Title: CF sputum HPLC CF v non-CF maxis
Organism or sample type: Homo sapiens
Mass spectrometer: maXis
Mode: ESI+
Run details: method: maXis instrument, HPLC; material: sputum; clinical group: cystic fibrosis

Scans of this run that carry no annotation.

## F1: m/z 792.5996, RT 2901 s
184.073 999
733.509 293
185.077 230
146.981 146
734.514 76
164.007 60
728.517 60
186.077 59
587.541 56
609.516 56

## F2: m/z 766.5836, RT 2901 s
184.073 999
766.573 264
707.496 257
146.981 152
708.497 87
164.008 82
226.951 81
195.003 59
185.074 50
561.518 48

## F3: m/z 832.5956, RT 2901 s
173.079 999
649.514 987
773.507 847
184.072 786
146.981 646
766.577 591
767.570 439
775.588 299
774.510 256
650.517 250

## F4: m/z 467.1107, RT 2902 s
184.053 999
397.188 891
195.044 648
420.272 648
399.180 594
226.947 567
130.989 540
152.073 540
425.259 540
116.054 513

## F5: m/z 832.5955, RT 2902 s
832.584 999
184.072 592
146.981 541
649.518 407
773.505 392
766.570 283
650.587 276
774.513 251
173.078 243
767.577 207

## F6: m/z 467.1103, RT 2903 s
158.963 999
129.985 709
228.952 709
354.767 709
363.258 612

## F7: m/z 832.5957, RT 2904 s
184.072 999
649.517 817
766.580 574
773.507 530
146.982 458
774.505 419
430.908 414
650.514 414
767.581 386
173.079 309

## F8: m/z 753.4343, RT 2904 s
685.435 999
361.274 843
686.443 504
146.981 476
695.467 349
362.275 214
184.074 192
392.294 174
749.531 151
696.467 145

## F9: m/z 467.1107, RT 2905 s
129.987 999
329.273 785
406.003 500
401.286 476
239.113 452
385.299 452
158.966 428

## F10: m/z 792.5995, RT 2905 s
184.073 999
733.517 333
792.588 292
734.523 192
146.981 171
185.077 132
735.533 95
789.617 68
609.516 63
728.515 53

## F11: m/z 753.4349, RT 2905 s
361.274 999
685.438 956
686.437 579
146.982 536
392.293 361
184.073 342
695.466 285
362.277 244
571.474 222
572.476 200

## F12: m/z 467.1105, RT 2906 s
244.262 999
449.274 648
399.162 594
285.271 513
326.074 513
454.799 513
465.246 513

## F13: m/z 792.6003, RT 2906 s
184.074 999
733.514 318
792.589 309
185.077 197
734.517 182
146.980 113
226.953 65
789.619 58
609.523 51
587.541 48

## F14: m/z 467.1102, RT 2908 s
244.259 999
270.243 631
226.947 500

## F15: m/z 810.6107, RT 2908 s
184.073 999
146.981 103
751.525 92
752.530 59
185.074 51
627.530 35

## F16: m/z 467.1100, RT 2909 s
158.961 999
451.691 718
116.053 641
464.787 563
226.947 512

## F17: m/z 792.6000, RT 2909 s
184.073 999
146.981 218
733.514 183
734.512 163
185.076 129
164.005 57
186.077 56
226.948 56
735.519 56
766.566 53

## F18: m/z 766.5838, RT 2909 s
184.073 999
707.501 353
164.008 120
708.506 116
146.982 114
195.002 102
561.527 94
185.077 87
226.949 62
583.495 55

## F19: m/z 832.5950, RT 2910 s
773.508 999
766.567 878
173.076 832
146.982 749
649.517 711
767.581 522
226.947 500
184.075 439
498.907 371
708.507 363

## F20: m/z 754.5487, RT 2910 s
685.432 999
146.981 692
361.274 692
184.073 533
686.441 470
695.462 385
571.470 295
392.292 214
362.276 171
572.477 165

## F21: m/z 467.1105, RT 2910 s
158.961 999
226.954 868
123.045 684
140.075 657
284.258 604
244.256 526
397.952 526
139.070 500

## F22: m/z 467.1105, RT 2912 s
244.265 999
159.964 828
158.958 742
313.865 600
465.282 514
399.191 400

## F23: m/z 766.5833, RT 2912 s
184.073 999
707.500 274
708.506 161
146.981 156
226.951 144
561.525 104
185.076 91
195.003 82
362.927 82
164.008 63

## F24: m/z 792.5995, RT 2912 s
184.073 999
792.588 250
733.513 228
185.077 204
734.517 138
146.982 131
587.537 59
728.516 57
362.928 52
610.520 51

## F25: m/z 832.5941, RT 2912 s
184.074 999
766.564 975
146.982 931
773.504 732
226.948 646
774.501 559
649.519 490
430.915 379
767.582 329
173.079 310

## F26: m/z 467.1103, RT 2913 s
226.947 999
271.198 879
158.965 719
399.191 719

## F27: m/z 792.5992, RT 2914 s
184.073 999
733.511 183
185.076 173
146.981 80
734.518 80
587.540 54
226.952 52
728.512 43
609.513 43
124.999 42

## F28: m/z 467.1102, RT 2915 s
244.267 999
397.198 914
185.063 714
229.196 685
226.947 657
399.186 542
129.986 457

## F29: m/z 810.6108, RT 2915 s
184.073 999
810.599 134
146.981 107
185.076 71
150.126 46
752.526 42
627.525 34
751.529 31
628.535 30
734.536 21

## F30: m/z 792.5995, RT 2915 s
184.073 999
733.515 333
146.982 277
185.076 121
734.517 87
587.539 76
164.008 60
609.518 58
754.529 56
728.511 54

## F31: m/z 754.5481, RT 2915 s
361.274 999
685.435 848
146.981 729
184.073 634
695.460 359
686.432 308
392.297 287
571.468 275
696.470 268
362.277 237

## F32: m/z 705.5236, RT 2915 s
184.073 999
705.515 270
226.951 205
185.075 97
339.289 70
607.384 63
702.419 54
362.929 46
340.289 43
279.268 42

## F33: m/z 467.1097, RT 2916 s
129.988 999
225.052 799
196.976 633

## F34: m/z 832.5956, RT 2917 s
832.588 999
766.571 644
649.518 538
773.507 473
184.075 450
774.570 332
146.981 309
226.951 294
362.927 286
767.571 198

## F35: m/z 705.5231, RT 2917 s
184.073 999
226.951 165
607.389 83
339.287 63
185.073 61
362.927 61
702.410 56
227.952 43
186.078 40
663.452 31

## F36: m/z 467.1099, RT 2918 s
467.103 999
129.983 73
158.959 73
226.953 73
146.977 64
396.347 61
399.254 61

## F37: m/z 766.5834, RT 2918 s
184.073 999
707.499 257
766.573 199
226.952 126
362.924 120
708.498 99
195.006 77
146.983 75
164.008 72
561.527 55

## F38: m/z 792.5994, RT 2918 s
184.074 999
733.516 241
792.591 204
185.076 125
734.515 121
146.981 85
587.539 60
609.525 53
226.953 52
362.924 51

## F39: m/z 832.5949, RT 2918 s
832.584 999
184.074 783
773.510 586
649.515 571
766.569 458
173.080 257
774.509 246
774.585 223
226.954 220
767.577 197

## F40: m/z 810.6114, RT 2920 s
184.074 999
810.603 152
146.981 117
751.527 66
185.077 57
627.535 43

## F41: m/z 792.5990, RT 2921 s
184.073 999
792.588 309
733.516 279
185.077 149
146.983 123
226.949 90
734.517 87
198.975 54
735.532 53
609.519 52

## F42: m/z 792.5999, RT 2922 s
184.074 999
792.592 312
733.514 220
185.079 177
734.513 143
587.543 122
146.983 107
588.542 82
609.522 61
226.950 60

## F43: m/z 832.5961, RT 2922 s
773.506 999
766.578 881
184.072 533
649.509 516
173.080 466
774.513 421
146.983 415
362.924 309
226.954 275
566.885 225

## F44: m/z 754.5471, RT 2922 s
361.274 999
685.434 955
146.982 849
184.072 736
754.543 661
571.470 554
686.440 545
695.460 395
362.273 288
389.307 229

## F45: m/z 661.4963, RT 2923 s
661.487 999
551.330 285
607.392 175
495.264 157
496.276 130
552.340 100
226.949 69
608.387 61
294.940 49
579.942 43

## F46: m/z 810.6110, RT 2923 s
184.073 999
810.603 146
146.982 131
751.529 64
627.530 55
185.075 52
752.520 31
605.550 30
628.533 22
150.124 21

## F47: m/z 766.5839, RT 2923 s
184.074 999
707.496 250
766.573 250
708.502 148
146.982 137
226.951 101
185.078 97
195.002 85
164.009 80
362.925 75

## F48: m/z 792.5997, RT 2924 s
184.073 999
733.516 249
146.982 181
734.514 171
185.074 107
728.519 74
609.517 70
226.952 59
789.628 45
754.533 43

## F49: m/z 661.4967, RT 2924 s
551.323 999
495.262 592
607.395 515
439.205 299
608.401 269
552.327 257
226.950 221
342.186 156
331.235 150
553.343 150

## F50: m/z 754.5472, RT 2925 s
685.432 999
361.273 955
146.982 668
184.073 454
686.438 373
695.464 351
571.467 334
696.469 272
572.471 258
362.278 221

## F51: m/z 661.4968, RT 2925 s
661.487 999
551.324 388
607.389 258
495.263 179
552.331 102
608.404 91
173.029 49
226.951 45
496.278 45
216.922 43

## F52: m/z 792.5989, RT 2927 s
184.074 999
733.513 260
792.591 202
185.077 195
146.982 130
734.521 115
728.510 93
186.079 60
735.520 59
609.514 56

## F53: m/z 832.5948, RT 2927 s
832.590 999
773.508 561
650.526 484
766.567 388
184.073 373
649.524 254
774.526 227
430.921 215
226.952 204
173.077 200

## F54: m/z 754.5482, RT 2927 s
146.981 999
361.273 999
685.437 860
184.073 727
571.469 461
686.439 394
362.276 328
164.008 294
572.474 244
697.480 241

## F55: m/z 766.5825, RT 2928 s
184.074 999
707.501 308
766.576 280
146.982 199
708.502 177
164.008 129
226.951 115
362.926 108
561.523 96
583.506 73

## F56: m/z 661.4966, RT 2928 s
661.488 999
551.330 334
607.390 252
495.260 210
608.391 95
226.950 63
552.335 59
265.972 49
362.923 44
403.356 44

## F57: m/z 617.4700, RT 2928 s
153.003 999
615.148 974
615.449 874
221.115 549
138.057 500
343.265 500
544.528 500
561.810 500
569.238 500
333.239 475

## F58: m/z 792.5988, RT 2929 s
184.073 999
733.512 303
185.075 125
146.983 100
734.516 93
587.546 77
226.955 61
735.522 58
430.914 43
609.523 43

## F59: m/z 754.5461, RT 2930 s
361.274 999
146.981 750
685.432 710
184.074 671
754.536 617
686.443 563
362.276 558
571.472 320
695.464 275
392.295 269

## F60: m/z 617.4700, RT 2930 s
617.461 999
226.956 108
466.242 49
615.380 49
158.965 44
615.602 44
615.427 42
343.162 40
614.936 40
615.154 40

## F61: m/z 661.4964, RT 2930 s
661.487 999
551.329 367
495.264 216
552.330 181
607.397 155
226.952 75
553.352 71
608.389 71
496.275 68
609.461 56

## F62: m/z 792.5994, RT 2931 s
184.074 999
733.516 263
146.980 158
185.076 146
734.520 95
587.536 92
735.523 82
226.949 73
728.525 67
198.974 54

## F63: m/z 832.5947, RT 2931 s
832.585 999
146.981 540
766.577 493
649.509 438
773.513 429
173.079 387
430.909 344
774.509 332
226.951 327
184.072 310

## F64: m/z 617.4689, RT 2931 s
617.460 999
158.962 48
615.153 35
265.972 33
534.792 33
614.443 32
615.518 32
401.004 30
96.047 28
113.101 26

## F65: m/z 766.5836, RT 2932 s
184.073 999
707.498 376
766.576 329
146.981 199
226.950 152
195.002 142
164.007 127
708.496 122
561.524 94
185.076 77

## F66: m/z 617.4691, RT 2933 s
226.953 999
615.138 823
164.925 794
559.451 676
138.061 647
174.933 617
150.981 588
193.009 588
242.931 588
416.287 558

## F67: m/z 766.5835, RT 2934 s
184.073 999
766.572 373
707.497 232
226.950 204
708.505 172
164.008 161
195.002 156
561.528 130
146.981 103
709.518 84

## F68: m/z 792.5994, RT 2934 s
184.073 999
733.515 260
146.982 114
734.515 103
185.076 84
609.513 62
728.524 48
735.527 37
610.514 36
186.081 35

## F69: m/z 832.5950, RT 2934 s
649.515 999
773.502 930
146.979 779
184.073 766
766.571 647
173.077 490
362.926 446
774.513 383
226.949 358
767.578 314

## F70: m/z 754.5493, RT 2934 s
361.274 999
146.981 983
685.439 730
184.074 508
686.437 502
695.462 410
571.468 337
392.290 312
362.277 282
389.303 282

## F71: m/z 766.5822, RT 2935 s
184.074 999
707.498 253
226.950 138
146.981 121
195.006 93
708.512 90
164.007 89
362.926 71
430.910 64
561.524 64

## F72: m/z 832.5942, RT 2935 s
832.583 999
184.073 471
766.576 422
773.503 392
146.982 254
173.077 254
767.579 254
226.950 247
430.916 234
649.513 188

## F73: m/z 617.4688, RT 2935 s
617.461 999
158.960 54
615.145 44
415.164 33
226.946 32
133.087 26
469.342 26
216.924 25
615.584 18

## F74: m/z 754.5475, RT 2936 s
361.272 999
146.982 670
184.073 600
685.437 557
754.541 473
362.276 430
695.456 372
392.298 351
686.438 329
696.469 276

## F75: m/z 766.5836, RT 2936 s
184.073 999
707.498 215
146.981 169
708.502 122
226.951 111
362.924 101
195.000 82
561.520 80
164.009 74
583.507 49

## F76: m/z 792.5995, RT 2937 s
184.073 999
733.511 296
146.981 125
185.076 120
734.516 73
587.534 65
125.002 50
735.531 50
430.916 48
789.629 45

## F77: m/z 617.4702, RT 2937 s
617.461 999
602.628 41
226.950 38
124.093 35
615.121 35
362.929 33
158.957 32
615.557 28

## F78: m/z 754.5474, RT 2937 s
361.274 999
146.981 692
184.072 640
685.430 564
571.468 361
754.536 342
686.437 328
695.462 297
362.275 283
392.287 238

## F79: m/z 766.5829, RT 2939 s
184.074 999
707.503 348
226.950 168
146.983 132
708.504 115
164.007 103
195.003 82
583.506 73
362.924 61
561.524 53

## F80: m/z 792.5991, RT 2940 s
184.074 999
733.514 281
792.591 253
146.982 197
185.077 113
734.529 95
728.519 65
226.950 64
735.528 63
609.510 60

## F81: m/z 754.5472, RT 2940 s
146.981 999
361.273 779
184.073 732
685.436 692
695.467 464
696.462 310
686.442 298
164.007 259
362.275 256
571.468 203

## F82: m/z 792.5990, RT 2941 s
184.074 999
733.514 219
146.982 143
185.074 90
734.515 89
735.518 65
186.078 49
728.514 47
198.975 41
610.528 37

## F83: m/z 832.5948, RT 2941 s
773.507 999
184.073 771
226.953 670
766.572 658
146.980 520
649.517 473
173.077 353
430.914 353
627.517 335
767.565 281

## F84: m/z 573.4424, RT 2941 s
226.946 999
505.732 472
371.165 436
409.315 381
571.419 381
453.697 363

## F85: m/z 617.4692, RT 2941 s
617.463 999
164.918 71
400.176 66
615.588 59
142.942 52
258.912 52
158.966 50
167.975 50
316.180 47
615.128 40

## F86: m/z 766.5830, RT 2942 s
184.073 999
707.496 351
766.575 348
146.982 173
708.497 143
195.004 142
226.953 113
561.529 86
362.921 84
430.906 69

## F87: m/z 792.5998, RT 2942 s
184.073 999
733.515 317
146.982 142
734.516 98
185.077 69
226.953 67
198.975 58
735.521 57
728.512 56
789.636 46

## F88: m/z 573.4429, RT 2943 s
371.165 999
571.441 720
124.121 511
226.954 511
508.171 488
146.980 464
197.976 464
283.270 464
448.756 464
372.145 441

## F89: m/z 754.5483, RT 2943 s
361.274 999
184.073 726
685.438 706
146.982 517
571.476 283
696.468 280
686.438 271
695.461 236
362.279 229
392.293 214

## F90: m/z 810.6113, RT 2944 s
184.073 999
810.600 178
146.982 159
751.523 86
627.529 72
628.538 40
752.533 36
185.074 33
226.951 30
242.931 24

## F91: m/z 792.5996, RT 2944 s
184.074 999
733.512 253
792.588 218
146.982 163
185.076 65
226.951 65
588.537 63
734.519 53
609.524 51
728.519 51

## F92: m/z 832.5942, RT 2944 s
832.586 999
773.513 715
766.580 453
173.080 313
774.517 295
649.512 280
146.981 229
650.515 225
707.517 210
184.075 195

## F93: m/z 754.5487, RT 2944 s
361.275 999
146.982 753
184.073 552
685.434 537
695.461 437
571.467 378
362.277 282
696.473 282
572.467 231
694.508 216

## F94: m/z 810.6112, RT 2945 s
184.073 999
146.981 138
751.525 85
185.076 70
627.531 49
752.529 47
628.535 31
733.513 24

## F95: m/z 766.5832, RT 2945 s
184.074 999
707.494 336
708.501 233
226.950 152
561.520 148
146.982 118
195.002 118
362.924 87
164.009 68
430.915 56

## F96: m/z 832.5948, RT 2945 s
832.586 999
184.076 655
773.518 635
649.519 441
774.511 368
226.951 356
766.578 348
767.565 332
173.079 251
146.982 202

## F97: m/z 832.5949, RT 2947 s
832.586 999
773.507 407
146.981 403
184.072 317
226.951 262
766.571 251
774.509 251
707.502 241
650.525 224
649.517 214

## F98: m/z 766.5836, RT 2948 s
184.074 999
707.499 348
146.982 174
708.506 145
226.950 138
195.003 120
164.009 118
430.915 118
362.924 98
561.523 93

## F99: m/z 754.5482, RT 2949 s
146.982 999
361.274 629
184.074 615
685.435 456
571.464 382
695.459 363
686.444 291
362.279 289
164.007 177
572.469 149

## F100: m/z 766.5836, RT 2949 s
184.073 999
707.501 369
226.951 164
708.507 153
146.981 150
362.925 112
561.521 83
709.505 80
195.002 72
430.913 69

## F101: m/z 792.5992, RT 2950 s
184.073 999
733.513 272
146.982 156
734.520 115
185.076 101
587.539 71
728.531 63
609.511 54
226.956 49
790.570 40

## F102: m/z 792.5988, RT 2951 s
184.073 999
733.515 266
734.514 165
146.980 138
185.076 113
587.529 94
609.513 67
735.523 54
226.950 44
755.539 36

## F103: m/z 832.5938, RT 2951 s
773.506 999
774.525 901
184.074 815
766.570 809
146.982 756
649.514 585
226.950 500
767.578 401
707.495 381
650.517 329

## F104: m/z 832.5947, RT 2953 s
766.576 999
773.514 881
649.521 838
146.982 565
173.078 434
184.072 428
430.916 410
767.581 410
774.514 397
226.950 379

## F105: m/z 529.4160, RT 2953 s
226.954 999
158.962 927
393.297 832
107.087 618
394.291 547
194.994 500
329.246 500
457.818 500
229.106 452
388.114 452

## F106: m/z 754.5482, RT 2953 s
146.981 999
361.273 959
685.437 814
695.459 613
184.072 544
571.468 531
754.538 524
392.291 323
696.460 323
362.279 280

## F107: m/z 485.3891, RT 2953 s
485.382 999
443.322 21
392.840 20
415.209 18
448.347 17

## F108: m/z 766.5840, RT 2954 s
184.073 999
707.500 359
146.981 201
708.501 129
164.007 107
362.927 88
709.508 81
195.002 68
226.951 64
125.000 58

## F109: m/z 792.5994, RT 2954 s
184.074 999
733.513 266
185.077 135
146.981 123
735.521 97
734.516 81
588.536 80
609.523 68
198.976 53
226.956 44

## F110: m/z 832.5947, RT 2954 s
649.518 999
184.073 755
766.580 636
767.578 629
146.983 592
773.515 547
774.502 533
650.522 474
430.909 355
226.955 311

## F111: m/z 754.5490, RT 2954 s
146.982 999
361.272 969
685.434 644
184.073 602
571.469 599
695.455 558
392.292 358
572.473 325
686.437 319
362.277 304

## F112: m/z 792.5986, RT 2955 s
184.074 999
792.590 370
733.512 261
146.982 150
734.520 129
185.074 128
609.521 67
226.951 66
735.515 60
610.519 55

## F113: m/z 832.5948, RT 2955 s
773.512 999
184.073 870
146.983 778
766.566 760
649.515 680
173.078 656
226.950 490
650.518 454
767.571 337
774.528 319

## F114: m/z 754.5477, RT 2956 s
361.273 999
146.982 898
184.073 545
685.435 487
571.467 459
686.441 454
226.954 317
695.459 279
572.469 271
392.292 249

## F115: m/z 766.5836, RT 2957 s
184.074 999
766.573 501
707.500 299
708.503 212
146.982 208
195.002 136
226.950 129
561.531 92
185.076 76
164.009 69

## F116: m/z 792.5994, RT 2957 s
184.074 999
792.589 468
733.514 325
146.982 176
734.518 116
185.076 110
609.527 75
587.540 74
186.076 67
735.524 62

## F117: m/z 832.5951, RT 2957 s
832.583 999
649.515 733
184.075 602
766.577 488
773.511 447
146.981 400
650.514 286
774.517 205
767.579 195
173.081 165

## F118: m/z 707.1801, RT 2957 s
184.074 999
663.451 158
185.077 156
704.510 110
607.390 90
703.491 86
226.949 81
664.457 57
704.478 57
362.933 55
